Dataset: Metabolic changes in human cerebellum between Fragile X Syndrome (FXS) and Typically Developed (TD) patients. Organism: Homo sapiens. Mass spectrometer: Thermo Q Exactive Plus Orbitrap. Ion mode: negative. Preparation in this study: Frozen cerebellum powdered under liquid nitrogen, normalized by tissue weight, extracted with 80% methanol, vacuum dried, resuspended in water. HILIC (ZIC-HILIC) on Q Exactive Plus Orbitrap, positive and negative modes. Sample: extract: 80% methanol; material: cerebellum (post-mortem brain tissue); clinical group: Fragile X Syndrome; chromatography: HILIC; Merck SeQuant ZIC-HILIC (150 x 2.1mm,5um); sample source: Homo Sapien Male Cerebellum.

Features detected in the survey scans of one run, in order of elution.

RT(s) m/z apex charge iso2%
830 184.062 1.8e4 - -
832 100.984 1.9e5 - -
832 91.029 6.8e4 - -
832 122.966 5.7e4 - -
832 125.034 2.6e4 - -
832 172.062 2.5e4 - -
832 151.050 1.8e4 - -
832 137.939 1.8e4 - -
832 138.066 1.8e4 - -
835 138.940 3.3e4 - -
836 118.950 1.9e4 - -
838 116.034 1.7e4 - -
839 216.869 4.9e4 - -
839 140.965 2.7e4 - -
839 125.060 1.9e4 - -
841 136.039 1.8e4 - -
842 164.863 4.9e4 - -
842 91.029 4.2e4 - -
842 230.851 3.0e4 - -
842 96.959 2.2e4 - -
842 99.044 2.1e4 - -
842 90.026 2.1e4 - -
842 108.044 1.8e4 - -
843 147.027 2.6e4 - -
843 183.138 2.3e4 - -
843 124.039 1.9e4 - -
845 80.964 2.0e5 - -
846 294.831 2.0e4 - -
846 96.976 2.0e4 - -
846 133.065 1.7e4 - -
848 139.050 2.0e4 - -
849 98.023 1.3e5 - -
849 136.051 9.1e4 - -
849 122.035 8.8e4 - -
849 131.035 5.9e4 - -
849 149.046 4.6e4 - -
849 97.028 3.5e4 - -
849 138.066 2.8e4 - -
849 220.887 2.3e4 - -
849 111.055 2.2e4 - -
849 146.035 2.1e4 - -
849 151.050 2.0e4 - -
849 170.996 1.8e4 - -
849 127.050 1.8e4 - -
851 143.070 1.3e5 - -
851 127.014 2.2e4 - -
851 142.050 1.7e4 - -
852 116.923 2.3e4 - -
852 183.871 1.9e4 - -
854 120.065 8.0e4 - -
854 168.910 2.3e4 - -
854 183.138 2.2e4 - -
854 170.081 2.2e4 - -
854 93.016 1.8e4 - -
855 182.874 2.0e4 - -
855 92.020 1.8e4 - -
857 80.964 1.9e5 - -
857 131.035 4.7e4 - -
857 147.067 3.4e4 - -
857 156.066 2.1e4 - -
857 200.173 2.0e4 - -
857 93.008 1.9e4 - -
857 201.077 1.9e4 - -
858 115.039 1.6e5 - -
858 107.024 4.6e4 - -
858 108.019 4.0e4 - -
858 125.035 3.6e4 - -
858 152.046 2.9e4 - -
858 191.019 1.9e4 - -
859 122.032 2.4e4 - -
861 116.034 2.1e4 - -
861 217.854 1.9e4 - -
862 118.040 4.0e4 - -
862 177.077 3.6e4 - -
862 198.078 3.4e4 - -
862 202.073 2.9e4 - -
862 199.097 2.5e4 - -
862 127.014 1.8e4 - -
864 222.867 1.7e4 - -
867 92.928 2.0e5 - -
867 101.060 1.4e5 - -
867 116.932 2.3e4 - -
867 150.001 2.0e4 - -
867 158.089 1.9e4 - -
868 116.923 2.4e4 - -
868 172.970 2.2e4 - -
868 135.894 2.1e4 - -
868 250.037 1.8e4 - -
870 114.933 2.0e5 - -
870 129.055 1.6e5 - -
870 116.930 7.6e4 - -
870 96.976 2.1e4 - -
870 107.049 1.9e4 - -
870 74.989 1.8e4 - -
871 107.024 1.0e5 - -
871 131.035 9.2e4 - -
871 110.035 7.0e4 - -
871 150.066 7.0e4 - -
871 220.887 2.4e4 - -
871 151.050 2.4e4 - -
871 112.050 2.4e4 - -
871 232.084 1.7e4 - -
874 182.864 3.0e4 - -
874 164.954 2.4e4 - -
874 182.874 1.9e4 - -
875 115.039 1.8e5 - -
875 87.044 1.3e5 - -
875 133.051 4.7e4 - -
875 100.003 2.8e4 - -
875 99.007 2.2e4 - -
875 127.050 1.9e4 - -
877 100.984 2.0e5 - -
877 111.044 2.8e4 - -
877 192.854 2.2e4 - -
877 201.113 2.1e4 - -
878 94.992 1.7e5 - -
878 95.984 3.2e4 - -
878 97.028 3.1e4 - -
878 200.173 2.5e4 - -
878 137.939 1.8e4 - -
880 151.039 2.7e4 - -
880 119.024 2.4e4 - -
880 178.061 2.1e4 - -
880 168.910 2.0e4 - -
880 110.043 1.7e4 - -
881 114.950 2.6e4 - -
881 170.081 2.0e4 - -
881 152.071 1.9e4 - -
883 129.055 1.5e5 - -
883 151.050 2.0e4 - -
883 187.133 2.0e4 - -
884 135.055 1.9e4 - -
886 114.055 1.9e4 - -
887 191.019 2.0e4 - -
887 248.973 1.9e4 - -
888 183.967 2.6e4 - -
888 302.022 2.5e4 - -
888 110.999 2.0e4 - -
890 129.055 1.6e5 - -
890 91.029 9.4e4 - -
890 131.035 7.4e4 - -
890 139.050 2.9e4 - -
890 150.030 2.6e4 - -
890 201.077 2.4e4 - -
890 216.089 2.1e4 - -
891 94.992 1.8e5 - -
891 116.930 5.4e4 - -
891 116.932 2.4e4 - -
891 127.039 2.0e4 - -
891 137.939 1.8e4 - -
893 114.933 2.0e5 - -
893 192.911 2.8e4 - -
893 72.008 2.1e4 - -
893 170.081 1.7e4 - -
894 131.035 5.2e4 - -
894 93.017 1.8e4 - -
896 134.894 1.5e5 - -
896 101.060 1.4e5 - -
896 183.871 1.9e4 - -
897 99.019 6.0e4 - -
897 119.024 3.6e4 - -
897 152.046 3.2e4 - -
897 225.089 2.5e4 - -
897 116.923 2.5e4 - -
897 158.046 2.2e4 - -
897 110.043 2.1e4 - -
897 96.055 1.9e4 - -
897 237.090 1.8e4 - -
897 165.077 1.7e4 - -
899 148.051 1.6e5 - -
899 131.035 1.6e5 - -
899 163.062 1.4e5 - -
899 134.035 1.4e5 - -
899 92.024 1.3e5 - -
899 122.035 1.2e5 - -
899 120.056 1.1e5 - -
899 157.051 1.0e5 - -
899 150.066 9.1e4 - -
899 175.062 8.6e4 - -
899 130.040 8.1e4 - -
899 107.024 7.9e4 - -
899 118.040 7.6e4 - -
899 186.078 7.4e4 - -
899 133.051 7.3e4 - -
899 162.066 6.6e4 - -
899 187.062 6.5e4 - -
899 147.067 6.0e4 - -
899 149.046 5.9e4 - -
899 108.019 5.9e4 - -
899 105.045 5.7e4 - -
899 160.051 5.5e4 - -
899 172.062 5.1e4 - -
899 173.046 5.1e4 - -
899 93.008 5.1e4 - -
899 177.077 5.0e4 - -
899 198.078 4.9e4 - -
899 202.073 4.9e4 - -
899 216.089 4.7e4 - -
899 133.040 4.6e4 - -
899 137.035 4.6e4 - -
899 164.046 4.6e4 - -
899 144.056 4.2e4 - -
899 190.073 3.9e4 - -
899 166.061 3.7e4 - -
899 146.035 3.6e4 - -
899 188.057 3.5e4 - -
899 184.062 3.5e4 - -
899 150.030 3.2e4 - -
899 174.066 3.1e4 - -
899 160.062 2.9e4 - -
899 191.057 2.8e4 - -
899 123.019 2.8e4 - -
899 161.082 2.7e4 - -
899 146.071 2.7e4 - -
899 116.024 2.7e4 - -
899 174.077 2.7e4 - -
899 127.050 2.7e4 - -
899 134.071 2.6e4 - -
899 200.093 2.6e4 - -
899 116.071 2.6e4 - -
899 179.057 2.3e4 - -
899 220.101 2.1e4 - -
899 191.107 2.0e4 - -
899 226.073 2.0e4 - -
899 144.066 1.9e4 - -
899 193.072 1.9e4 - -
899 191.093 1.8e4 - -
900 183.102 2.5e4 - -
900 96.959 2.4e4 - -
900 184.967 2.2e4 - -
902 116.930 7.0e4 - -
903 97.028 3.2e4 - -
903 191.019 2.2e4 - -
904 215.906 2.8e4 - -
904 172.970 2.0e4 - -
904 170.996 1.9e4 - -
904 230.872 1.8e4 - -
906 116.923 2.5e4 - -
906 87.019 2.1e4 - -
909 150.001 1.8e4 - -
910 114.933 2.0e5 - -
910 129.055 1.6e5 - -
910 91.930 1.1e5 - -
910 182.864 2.4e4 - -
910 125.060 2.1e4 - -
910 135.894 2.0e4 - -
910 127.039 1.9e4 - -
912 141.055 2.1e4 - -
912 90.026 2.1e4 - -
913 118.926 1.3e5 - -
913 131.035 6.7e4 - -
913 142.050 2.1e4 - -
913 127.050 2.0e4 - -
913 110.043 1.8e4 - -
913 174.066 1.8e4 - -
915 132.056 1.9e5 - -
915 136.918 4.5e4 - -
915 164.954 2.2e4 - -
916 136.051 1.5e5 - -
916 121.051 8.3e4 - -
916 150.066 6.6e4 - -
916 146.035 4.0e4 - -
916 140.045 3.9e4 - -
916 133.040 3.8e4 - -
916 191.057 3.3e4 - -
916 150.030 2.8e4 - -
916 134.071 2.8e4 - -
916 205.073 2.5e4 - -
916 116.024 2.5e4 - -
916 161.082 2.4e4 - -
916 225.089 2.2e4 - -
916 137.023 2.0e4 - -
916 255.100 1.9e4 - -
916 212.094 1.8e4 - -
916 170.996 1.8e4 - -
916 83.012 1.7e4 - -
916 112.050 1.7e4 - -
918 145.051 1.7e5 - -
918 148.051 1.3e5 - -
918 131.035 8.6e4 - -
918 172.062 4.0e4 - -
918 152.046 3.7e4 - -
918 116.923 2.3e4 - -
918 136.039 1.9e4 - -
918 174.078 1.8e4 - -
919 189.077 7.6e4 - -
919 147.067 6.2e4 - -
919 177.077 4.7e4 - -
919 173.046 4.2e4 - -
919 190.073 3.4e4 - -
919 139.050 2.9e4 - -
919 214.072 2.7e4 - -
919 146.071 2.6e4 - -
919 138.030 2.5e4 - -
919 127.014 2.2e4 - -
919 193.072 2.2e4 - -
919 230.105 2.0e4 - -
919 126.030 1.8e4 - -
920 182.988 2.9e4 - -
920 192.911 2.1e4 - -
920 201.113 2.0e4 - -
922 126.055 2.5e4 - -
922 116.923 2.4e4 - -
923 99.007 2.2e4 - -
923 135.894 1.8e4 - -
925 139.050 3.5e4 - -
925 172.062 2.2e4 - -
925 172.970 2.2e4 - -
925 192.853 2.1e4 - -
925 116.042 2.0e4 - -
925 216.013 1.9e4 - -
925 243.100 1.8e4 - -
925 93.017 1.8e4 - -
926 116.932 2.8e4 - -
926 137.939 2.2e4 - -
926 192.926 1.8e4 - -
928 162.959 7.4e4 - -
928 160.051 3.8e4 - -
928 111.044 2.7e4 - -
928 191.107 1.8e4 - -
929 101.059 1.4e5 - -
929 118.926 1.2e5 - -
929 147.027 2.5e4 - -
929 183.102 2.4e4 - -
931 250.037 2.1e4 - -
931 124.039 2.0e4 - -
932 131.035 1.2e5 - -
932 120.065 8.7e4 - -
932 119.024 4.7e4 - -
932 135.055 2.6e4 - -
932 108.044 2.3e4 - -
932 246.099 2.1e4 - -
932 232.084 2.0e4 - -
932 244.084 1.9e4 - -
932 255.100 1.8e4 - -
932 200.093 1.8e4 - -
932 230.104 1.8e4 - -
934 92.928 1.8e5 - -
934 129.055 1.6e5 - -
935 96.959 2.3e4 - -
935 118.950 2.1e4 - -
936 170.081 1.9e4 - -
936 187.133 1.8e4 - -
938 83.024 1.9e5 - -
938 91.029 1.2e5 - -
938 177.077 4.9e4 - -
938 162.957 4.1e4 - -
938 111.055 3.9e4 - -
938 146.035 3.4e4 - -
938 140.046 3.4e4 - -
938 116.923 2.7e4 - -
938 178.061 2.4e4 - -
938 196.062 2.1e4 - -
938 176.046 2.0e4 - -
938 191.093 1.8e4 - -
938 120.019 1.8e4 - -
938 229.084 1.8e4 - -
939 182.864 2.3e4 - -
939 212.094 1.8e4 - -
941 145.051 1.7e5 - -
941 136.051 1.4e5 - -
941 173.046 4.4e4 - -
941 160.051 4.0e4 - -
941 93.008 3.2e4 - -
941 158.046 2.8e4 - -
941 193.072 2.7e4 - -
941 133.040 2.6e4 - -
941 160.062 2.3e4 - -
941 125.060 2.3e4 - -
941 135.030 2.2e4 - -
941 108.055 2.1e4 - -
941 210.078 2.0e4 - -
941 161.082 2.0e4 - -
942 114.933 2.0e5 - -
942 134.894 1.5e5 - -
942 190.073 3.5e4 - -
942 139.050 3.2e4 - -
942 205.073 3.1e4 - -
942 126.030 2.4e4 - -
942 99.044 2.2e4 - -
942 183.067 2.1e4 - -
942 191.019 1.8e4 - -
942 165.077 1.8e4 - -
942 227.129 1.7e4 - -
945 129.055 1.6e5 - -
945 114.950 3.2e4 - -
947 101.060 1.6e5 - -
947 144.066 2.1e4 - -
948 134.035 1.2e5 - -
948 133.051 8.6e4 - -
948 118.040 6.5e4 - -
948 123.019 2.6e4 - -
948 204.088 2.3e4 - -
948 237.090 1.8e4 - -
948 170.118 1.8e4 - -
948 241.084 1.8e4 - -
949 148.051 1.9e5 - -
949 122.035 1.6e5 - -
949 163.062 1.5e5 - -
949 92.024 1.3e5 - -
